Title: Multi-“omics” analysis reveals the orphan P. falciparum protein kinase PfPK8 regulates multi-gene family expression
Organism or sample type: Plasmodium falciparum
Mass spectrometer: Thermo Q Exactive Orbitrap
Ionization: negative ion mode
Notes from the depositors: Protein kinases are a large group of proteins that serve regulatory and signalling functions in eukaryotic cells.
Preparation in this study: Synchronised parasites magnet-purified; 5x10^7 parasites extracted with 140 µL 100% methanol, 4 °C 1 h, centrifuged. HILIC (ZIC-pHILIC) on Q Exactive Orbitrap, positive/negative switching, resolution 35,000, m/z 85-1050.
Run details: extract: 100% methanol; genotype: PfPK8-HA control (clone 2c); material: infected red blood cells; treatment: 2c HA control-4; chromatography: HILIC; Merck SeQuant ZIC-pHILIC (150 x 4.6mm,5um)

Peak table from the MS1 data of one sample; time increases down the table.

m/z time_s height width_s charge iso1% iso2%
597.388 863 6.5e4 25 - - -
225.049 863 5.1e4 10 - - -
232.046 864 4.4e5 12 1 5 -
350.120 864 2.6e5 10 1 11 -
563.179 864 1.5e5 12 - - -
572.184 864 1.2e5 7 - - -
476.165 864 1.0e5 17 - - -
498.147 864 6.3e4 10 - - -
146.017 864 4.9e4 6 - - -
462.122 864 4.6e4 12 - - -
129.039 865 3.2e5 14 - - -
357.178 865 5.4e4 7 - - -
588.157 865 5.2e4 7 - - -
149.054 865 4.7e4 11 - - -
146.024 866 3.7e5 7 - - -
184.002 866 1.5e5 22 - - -
478.098 866 9.6e4 11 - - -
484.115 866 9.4e4 11 - - -
592.065 866 6.9e4 12 - - -
114.990 866 6.7e4 10 - - -
571.237 867 1.5e5 13 - - -
173.045 867 5.6e4 17 - - -
147.043 868 4.2e5 13 - - -
329.112 868 2.6e5 17 - - -
357.134 868 2.1e5 16 - - -
386.238 868 1.5e5 25 - - -
129.019 868 1.3e5 20 - - -
260.088 868 1.1e5 10 - - -
249.098 868 9.3e4 12 - - -
353.037 868 8.6e4 14 - - -
504.196 868 8.2e4 10 - - -
242.079 868 6.5e4 6 - - -
245.971 868 5.5e4 11 - - -
217.083 869 2.7e5 13 - - -
257.151 869 1.3e5 34 - - -
279.233 869 7.8e4 17 - - -
325.184 869 6.5e4 12 - - -
532.291 869 5.2e4 14 - - -
372.222 870 1.2e5 30 - - -
128.046 870 1.1e5 10 - - -
375.116 870 1.0e5 9 - - -
189.052 870 8.6e4 19 - - -
432.100 870 8.3e4 8 - - -
500.088 870 7.5e4 14 - - -
572.240 870 5.9e4 9 - - -
337.064 871 2.8e5 15 1 11 -
416.130 871 2.3e5 11 1 22 -
570.083 871 2.1e5 11 - - -
301.965 871 1.3e5 11 - - -
166.023 871 1.3e5 83 - - -
171.041 871 1.3e5 16 - - -
244.023 871 1.1e5 16 - - -
230.086 871 1.1e5 12 - - -
441.041 871 1.0e5 7 - - -
131.035 871 9.8e4 34 - - -
558.065 871 9.7e4 9 - - -
301.123 871 8.2e4 7 - - -
105.936 871 8.0e4 24 - - -
317.085 871 7.5e4 12 - - -
103.999 871 6.9e4 17 - - -
357.103 871 6.5e4 9 - - -
576.159 871 6.4e4 9 - - -
311.169 871 6.1e4 28 - - -
103.004 871 5.5e4 16 - - -
269.075 872 1.7e5 11 - - -
288.084 872 1.4e5 9 - - -
132.868 872 7.4e4 19 - - -
554.179 872 7.2e4 11 - - -
332.058 872 6.8e4 15 - - -
430.160 872 6.6e4 11 - - -
112.972 872 5.0e4 31 - - -
141.067 872 4.8e4 6 - - -
202.035 872 4.8e4 7 - - -
215.093 872 4.5e4 7 - - -
188.068 872 4.3e5 10 - - -
495.194 872 1.2e5 8 - - -
424.033 872 8.9e4 13 - - -
438.111 872 8.8e4 9 - - -
96.960 872 8.4e4 22 - - -
134.865 872 7.1e4 23 - - -
457.169 872 6.7e4 6 - - -
214.145 872 5.7e4 25 - - -
176.936 872 4.8e4 10 - - -
213.186 872 4.8e4 11 - - -
169.031 872 4.7e4 9 - - -
247.120 873 1.0e5 10 - - -
483.184 873 7.0e4 19 - - -
517.175 873 6.8e4 6 - - -
186.026 873 6.2e4 10 - - -
185.093 873 5.0e4 8 - - -
453.103 874 1.3e5 8 - - -
279.083 874 1.2e5 8 - - -
130.062 874 7.2e4 9 - - -
308.099 874 6.4e4 10 - - -
304.060 874 6.2e4 14 - - -
202.003 874 4.7e4 5 - - -
317.040 875 1.3e5 7 - - -
323.098 875 7.1e4 7 - - -
258.134 875 6.4e4 11 - - -
713.474 875 6.3e4 8 - - -
871.571 875 5.9e4 8 1 54 -
474.185 875 5.2e4 11 - - -
324.168 875 5.1e4 7 - - -
318.060 876 2.4e5 8 - - -
340.042 876 1.2e5 6 - - -
269.089 876 8.4e4 11 - - -
272.054 876 7.5e4 8 - - -
267.072 876 7.1e4 13 - - -
348.090 876 6.1e4 3 - - -
488.309 876 5.7e4 8 - - -
487.101 876 5.3e4 8 - - -
543.279 876 5.0e4 10 - - -
810.535 877 3.7e5 10 1 48 12
112.977 877 1.9e5 4 - - -
419.108 877 1.6e5 8 - - -
402.114 877 8.3e4 7 - - -
489.303 877 7.8e4 8 - - -
154.048 877 7.5e4 5 - - -
645.401 877 7.0e4 7 - - -
323.047 877 5.1e4 7 - - -
461.096 877 4.9e4 4 - - -
208.078 878 1.2e5 11 - - -
343.118 878 1.0e5 10 - - -
176.044 878 9.1e4 11 - - -
439.145 878 5.5e4 8 - - -
556.068 878 5.3e4 9 - - -
478.061 878 4.9e4 5 - - -
478.091 879 1.3e5 8 1 15 -
309.083 879 1.3e5 8 - - -
439.087 879 1.2e5 7 - - -
849.511 879 8.0e4 7 - - -
116.929 879 7.3e4 5 - - -
468.127 879 6.1e4 6 - - -
233.078 879 5.3e4 6 - - -
365.002 879 4.8e4 6 - - -
326.076 880 1.2e5 9 - - -
429.058 880 9.2e4 12 - - -
623.342 880 8.9e4 10 - - -
169.986 880 6.9e4 11 - - -
149.009 880 5.9e4 13 - - -
259.057 880 5.8e4 8 - - -
589.177 880 5.0e4 7 - - -
133.022 880 4.6e4 15 - - -
343.020 881 3.2e5 8 - - -
303.023 881 1.8e5 8 - - -
161.046 881 1.3e5 41 - - -
526.087 881 6.9e4 4 - - -
342.000 881 6.2e4 7 - - -
600.229 881 5.8e4 6 - - -
351.069 881 5.2e4 11 - - -
242.051 881 4.9e4 11 - - -
442.069 881 4.7e4 4 - - -
312.094 882 2.1e5 12 - - -
132.049 882 1.6e5 10 - - -
470.115 882 8.3e4 7 - - -
283.104 882 7.0e4 11 - - -
228.124 882 4.5e4 9 - - -
265.068 883 3.7e5 10 - - -
428.215 883 3.5e5 13 1 25 -
487.110 883 3.2e5 9 1 20 7
132.014 883 3.1e5 11 - - -
495.042 883 1.4e5 8 - - -
119.035 883 8.0e4 14 - - -
470.165 883 7.8e4 6 - - -
509.092 883 4.8e4 7 - - -
670.175 884 1.2e5 6 - - -
171.022 884 1.0e5 10 - - -
653.181 884 7.3e4 8 - - -
478.049 884 5.1e4 5 - - -
354.072 885 2.3e5 9 - - -
496.241 885 2.2e5 14 1 26 -
947.305 885 8.1e4 6 - - -
764.238 885 7.2e4 5 - - -
628.056 885 7.1e4 10 - - -
113.000 885 5.2e4 6 - - -
789.140 886 2.5e5 11 1 25 -
456.066 886 2.2e5 11 1 12 -
114.020 886 2.1e5 15 - - -
133.028 886 2.1e5 15 - - -
853.240 886 7.3e4 4 - - -
165.040 886 6.5e4 19 - - -
489.144 886 5.8e4 5 - - -
814.265 887 2.3e5 7 1 24 -
639.132 887 1.6e5 8 - - -
337.078 887 1.4e5 9 - - -
132.050 887 1.2e5 5 - - -
154.075 887 8.4e4 23 - - -
997.332 887 8.0e4 6 - - -
229.012 888 1.9e5 13 - - -
154.027 888 1.1e5 13 - - -
117.028 888 1.0e5 9 - - -
155.059 888 7.5e4 13 - - -
653.233 888 5.9e4 6 - - -
681.228 889 3.2e5 8 - - -
792.155 889 9.3e4 13 - - -
131.091 889 8.7e4 690 - - -
221.155 889 5.4e4 4 - - -
337.128 890 3.5e5 17 1 15 -
864.295 890 1.2e5 8 1 60 -
972.206 890 1.2e5 10 - - -
822.198 890 1.1e5 9 - - -
129.019 890 1.1e5 17 - - -
218.103 890 8.7e4 13 - - -
520.195 890 8.0e4 8 - - -
1005.265 890 7.6e4 6 - - -
703.262 890 7.2e4 9 - - -
200.069 890 4.0e5 11 - - -
95.961 890 3.4e5 11 - - -
280.022 890 2.1e5 12 - - -
609.087 890 1.7e5 13 1 15 -
914.325 890 1.1e5 8 - - -
99.009 890 7.5e4 11 - - -
520.144 890 7.0e4 8 - - -
1097.395 890 5.7e4 6 - - -
498.162 890 5.6e4 12 - - -
134.047 890 4.8e4 11 - - -
167.035 891 3.6e5 9 - - -
148.531 891 3.0e5 13 - - -
689.160 891 2.8e5 10 1 23 -
731.257 891 2.5e5 9 - - -
123.993 891 1.6e5 12 - - -
481.136 891 1.6e5 13 - - -
346.056 891 1.4e5 14 - - -
872.226 891 1.4e5 11 1 37 -
117.010 891 1.2e5 9 - - -
117.027 891 9.3e4 14 - - -
1055.293 891 9.3e4 7 - - -
98.974 891 7.6e4 12 - - -
117.031 891 7.3e4 10 - - -
726.242 891 5.6e4 8 - - -
175.025 891 4.9e4 11 - - -
296.052 891 4.5e4 11 - - -
96.977 892 1.2e5 10 - - -
226.048 892 1.2e5 13 - - -
489.303 892 1.1e5 17 - - -
449.107 892 8.3e4 13 - - -
632.173 892 7.9e4 17 - - -
244.018 892 7.2e4 13 - - -
647.066 892 6.6e4 12 - - -
266.041 892 5.4e4 9 - - -
415.231 892 4.8e4 12 - - -
154.079 892 4.7e4 9 - - -
426.165 893 1.0e5 10 - - -
199.109 893 8.5e4 10 - - -
610.192 893 7.4e4 9 - - -
161.011 893 6.6e4 9 - - -
218.035 893 5.1e4 11 - - -
877.326 894 1.4e5 7 1 37 -
303.049 894 8.6e4 12 - - -
269.248 894 6.4e4 6 - - -
193.123 894 5.4e4 13 - - -
511.194 895 4.2e5 9 1 17 -
694.260 895 3.0e5 9 1 24 -
112.978 895 1.7e5 11 - - -
112.993 895 1.3e5 8 - - -
1060.393 895 6.8e4 6 - - -
245.103 895 5.4e4 10 - - -
217.083 896 2.2e5 10 - - -
300.049 896 9.1e4 14 - - -
810.236 896 7.5e4 12 - - -
993.308 896 5.9e4 5 - - -
180.952 896 5.7e4 12 - - -
156.067 896 5.1e4 7 - - -
487.306 897 2.7e5 18 1 30 -
444.104 897 2.5e5 10 - - -
300.132 897 1.6e5 9 - - -
627.171 897 1.1e5 7 - - -
840.330 897 6.8e4 6 - - -
327.141 897 6.0e4 7 - - -
294.157 897 4.7e4 11 - - -
259.022 898 4.3e5 13 1 10 -
146.059 898 1.6e5 10 - - -
585.074 898 1.1e5 9 1 20 -
657.263 898 8.8e4 5 - - -
265.021 898 8.7e4 8 - - -
283.020 898 6.4e4 9 - - -
679.243 898 6.3e4 5 - - -
157.087 898 4.7e4 16 - - -
178.096 898 4.5e4 14 - - -
597.397 899 1.0e5 8 1 35 -
533.176 899 6.5e4 8 - - -
541.205 899 5.3e4 5 - - -
700.166 899 4.6e4 9 - - -
274.105 900 3.7e5 12 1 13 -
167.044 900 2.7e5 9 - - -
313.113 900 2.1e5 7 - - -
358.139 900 1.3e5 10 - - -
523.083 900 1.1e5 7 - - -
351.109 900 7.7e4 10 - - -
339.015 900 5.7e4 9 - - -
183.018 900 5.4e4 6 - - -
193.051 900 4.9e4 5 - - -
322.114 900 4.8e4 5 - - -
321.130 901 2.5e5 12 - - -
402.199 901 2.2e5 12 1 24 -
663.170 901 5.4e4 6 - - -
517.099 902 1.7e5 9 1 17 -
112.993 902 1.6e5 16 - - -
145.046 902 1.1e5 5 - - -
480.102 902 7.9e4 8 - - -
214.048 902 7.8e4 10 - - -
229.045 902 7.1e4 22 - - -
299.097 902 5.4e4 7 - - -
356.015 902 4.6e4 10 - - -
168.991 903 2.5e5 12 - - -
341.109 903 1.7e5 13 - - -
372.118 903 1.6e5 10 - - -
612.122 903 1.5e5 12 1 19 -
633.171 903 7.1e4 10 - - -
596.079 903 6.0e4 7 - - -
277.115 903 5.2e4 6 - - -
344.122 904 6.8e4 9 - - -
669.075 904 5.7e4 8 - - -
384.098 905 1.5e5 14 - - -
105.936 905 7.9e4 45 - - -
359.050 905 6.8e4 8 - - -
397.132 905 6.2e4 8 - - -
116.929 905 5.2e4 5 - - -
229.107 906 3.2e5 13 - - -
145.005 906 2.2e5 6 - - -
112.979 906 1.1e5 8 - - -
154.015 906 1.1e5 11 - - -
412.149 906 9.8e4 16 - - -
291.047 906 9.2e4 11 - - -
315.012 906 7.1e4 7 - - -
460.055 906 5.1e4 9 - - -
258.038 907 3.2e5 12 - - -
379.111 907 1.2e5 10 - - -
524.091 907 1.0e5 9 - - -
764.099 907 8.5e4 9 - - -
138.980 907 8.0e4 12 - - -
466.087 907 7.7e4 10 - - -
192.991 908 2.2e5 12 - - -
314.112 908 1.9e5 16 - - -
564.123 908 1.7e5 10 1 24 -
205.160 908 1.4e5 417 - - -
612.029 908 8.5e4 10 - - -
451.040 908 7.0e4 12 - - -
480.055 908 6.7e4 9 - - -
760.196 908 5.8e4 8 - - -
399.082 908 5.8e4 10 - - -
642.239 908 4.6e4 10 - - -
145.026 909 3.7e5 14 - - -
197.022 909 2.8e5 11 - - -
335.073 909 1.5e5 10 1 12 -
137.991 909 9.9e4 9 - - -
537.099 909 9.8e4 11 - - -
917.166 909 7.2e4 8 - - -
347.085 909 6.2e4 10 - - -
101.031 909 6.0e4 10 - - -
259.057 909 5.7e4 9 - - -
859.125 909 5.4e4 4 - - -
298.970 909 4.6e4 18 - - -
113.036 910 4.3e5 14 - - -
185.093 910 2.4e5 13 1 6 -
619.154 910 2.1e5 12 1 32 -
598.353 910 1.8e5 16 1 32 -
419.142 910 1.2e5 10 - - -
777.105 910 1.1e5 10 1 35 -
625.036 910 1.1e5 8 - - -
677.159 910 8.4e4 8 - - -
530.105 910 8.0e4 17 - - -
682.081 910 6.3e4 10 - - -
441.124 910 6.2e4 10 - - -
328.080 910 6.0e4 20 - - -
707.054 910 5.8e4 8 - - -
359.168 910 5.6e4 13 - - -
114.020 911 1.6e5 16 - - -
695.087 911 9.3e4 10 - - -
549.100 911 7.6e4 13 - - -
247.049 911 6.8e4 14 - - -
167.997 911 6.7e4 9 - - -
765.098 911 6.3e4 11 - - -
515.042 911 5.1e4 9 - - -
717.190 912 2.5e5 10 1 30 -
274.141 912 2.2e5 14 1 10 -
633.122 912 1.7e5 10 1 35 -
173.016 912 1.2e5 11 - - -
481.155 912 1.2e5 10 1 27 -
835.146 912 1.0e5 10 1 47 -
908.591 912 8.8e4 16 1 39 -
299.050 912 8.7e4 11 - - -
113.072 912 7.4e4 14 - - -
135.031 912 4.6e4 10 - - -
313.081 913 3.4e5 13 1 11 -
577.130 913 2.6e5 10 1 27 -
681.419 913 2.2e5 18 1 48 -
285.082 913 1.1e5 10 - - -
493.061 913 9.9e4 10 - - -
145.034 913 9.3e4 7 - - -
971.292 913 5.7e4 7 - - -
132.043 913 5.4e4 8 - - -
145.002 914 4.1e5 7 - - -
229.058 914 2.6e5 10 - - -
145.030 914 2.5e5 8 - - -
241.089 914 2.0e5 12 2 26 -
251.065 914 1.9e5 18 1 17 -
229.114 914 1.8e5 8 - - -
383.119 914 9.8e4 14 - - -
831.232 914 8.6e4 10 1 36 -
